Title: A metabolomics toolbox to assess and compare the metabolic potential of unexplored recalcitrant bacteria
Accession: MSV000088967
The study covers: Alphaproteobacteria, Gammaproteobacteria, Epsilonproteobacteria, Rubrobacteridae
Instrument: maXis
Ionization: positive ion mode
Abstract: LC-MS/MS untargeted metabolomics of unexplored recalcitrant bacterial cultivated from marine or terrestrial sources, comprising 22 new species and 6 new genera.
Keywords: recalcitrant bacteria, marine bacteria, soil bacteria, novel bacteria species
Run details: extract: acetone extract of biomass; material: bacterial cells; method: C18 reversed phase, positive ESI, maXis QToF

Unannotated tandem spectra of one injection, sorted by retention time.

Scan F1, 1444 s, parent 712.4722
m/z	I(rel) %
712.475	100.0
440.948	6.2
304.973	10.1
265.963	28.4
227.200	4.9
226.951	9.1
129.988	19.7
90.977	6.5

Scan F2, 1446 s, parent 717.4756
m/z	I(rel) %
717.476	100.0
226.952	3.6

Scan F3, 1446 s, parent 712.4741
m/z	I(rel) %
712.473	100.0
304.975	7.0
265.964	14.7
227.201	5.0
226.951	6.5
129.988	14.7
90.977	4.2

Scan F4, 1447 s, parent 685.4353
m/z	I(rel) %
685.435	100.0
683.431	1.2
304.975	2.1
265.962	2.2
226.952	1.7
129.988	1.5

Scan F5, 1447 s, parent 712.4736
m/z	I(rel) %
712.473	100.0
304.973	8.1
265.963	22.0
227.200	4.6
226.951	6.8
129.987	10.3
90.978	5.2
85.998	3.8

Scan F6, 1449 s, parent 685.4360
m/z	I(rel) %
685.435	100.0
683.435	1.0
304.974	1.4
265.963	1.6
226.951	1.7
129.988	1.4

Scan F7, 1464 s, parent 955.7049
m/z	I(rel) %
955.703	100.0
265.962	4.6
129.987	3.2

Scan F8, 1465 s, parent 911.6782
m/z	I(rel) %
911.679	100.0
226.953	4.7

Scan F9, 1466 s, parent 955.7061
m/z	I(rel) %
955.704	100.0
265.964	2.3
129.988	2.2

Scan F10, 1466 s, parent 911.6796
m/z	I(rel) %
911.678	100.0

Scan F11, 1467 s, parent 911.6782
m/z	I(rel) %
911.679	100.0

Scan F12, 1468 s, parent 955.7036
m/z	I(rel) %
955.705	100.0
265.963	3.9
129.988	4.7
90.977	3.6

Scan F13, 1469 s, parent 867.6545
m/z	I(rel) %
867.653	100.0
265.964	4.5

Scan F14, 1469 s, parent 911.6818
m/z	I(rel) %
911.681	100.0

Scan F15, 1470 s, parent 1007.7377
m/z	I(rel) %
1007.737	100.0

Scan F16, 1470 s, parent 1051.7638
m/z	I(rel) %
1051.765	100.0
469.926	3.0
129.988	4.7
90.977	3.8

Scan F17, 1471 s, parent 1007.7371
m/z	I(rel) %
1007.737	100.0

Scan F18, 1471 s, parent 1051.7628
m/z	I(rel) %
1051.763	100.0
129.987	3.2

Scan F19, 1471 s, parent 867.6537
m/z	I(rel) %
867.652	100.0
265.963	2.6

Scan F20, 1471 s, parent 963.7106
m/z	I(rel) %
963.711	100.0

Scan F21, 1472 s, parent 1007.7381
m/z	I(rel) %
1007.735	100.0
725.479	0.9

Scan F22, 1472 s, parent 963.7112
m/z	I(rel) %
963.710	100.0
226.951	1.4

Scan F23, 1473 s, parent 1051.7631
m/z	I(rel) %
1051.761	100.0
129.987	3.1

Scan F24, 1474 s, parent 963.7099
m/z	I(rel) %
963.710	100.0
226.951	0.7

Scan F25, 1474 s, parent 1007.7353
m/z	I(rel) %
1007.736	100.0

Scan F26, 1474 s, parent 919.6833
m/z	I(rel) %
919.684	100.0
265.962	2.6
90.977	2.4

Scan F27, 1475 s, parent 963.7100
m/z	I(rel) %
963.710	100.0
683.468	0.6
681.455	1.0
90.977	0.6

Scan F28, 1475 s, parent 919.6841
m/z	I(rel) %
919.684	100.0

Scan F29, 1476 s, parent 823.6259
m/z	I(rel) %
823.626	100.0
757.633	6.5
265.964	5.3
226.952	3.9
129.988	3.7

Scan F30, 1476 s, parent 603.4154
m/z	I(rel) %
603.416	100.0
401.938	3.8
265.962	28.2
226.952	10.0
129.987	7.1
90.977	7.0
